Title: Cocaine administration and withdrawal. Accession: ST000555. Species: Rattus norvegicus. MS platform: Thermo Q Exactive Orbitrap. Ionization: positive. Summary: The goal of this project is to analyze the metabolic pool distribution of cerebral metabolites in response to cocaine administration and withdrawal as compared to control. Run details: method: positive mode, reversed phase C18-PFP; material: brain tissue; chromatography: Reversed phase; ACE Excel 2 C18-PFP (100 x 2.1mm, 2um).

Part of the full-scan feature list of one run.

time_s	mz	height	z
122	284.4	4.3e4	-
122	373.2	4.2e4	-
123	378.9	1.3e5	-
123	749.2	8.4e4	-
123	380.2	7.8e4	1
123	474.9	6.1e4	-
123	203.1	5.5e4	-
123	767.9	5.1e4	1
123	342.0	1.2e5	1
123	257.1	1.1e5	-
123	512.2	9.2e4	1
123	201.1	4.8e4	-
123	428.0	4.7e4	-
123	341.3	3.4e4	-
123	578.2	9.3e4	-
123	229.1	5.9e4	-
123	579.1	5.9e4	1
123	364.2	5.7e4	-
123	546.0	4.7e4	1
123	409.6	4.2e4	-
123	545.1	4.1e4	-
123	230.0	3.4e4	-
124	232.2	1.1e5	-
124	212.1	1.0e5	-
124	233.2	9.7e4	-
124	231.2	6.4e4	-
124	213.1	4.4e4	-
124	625.9	4.3e4	-
124	210.2	1.2e5	-
124	665.9	7.1e4	1
124	264.0	4.1e4	-
124	628.8	3.2e4	-
125	419.2	9.9e4	-
125	551.0	7.8e4	1
125	261.1	6.0e4	1
125	293.3	4.9e4	-
125	261.2	6.2e4	1
125	315.3	4.1e4	-
125	746.7	3.4e4	-
126	657.5	7.7e4	-
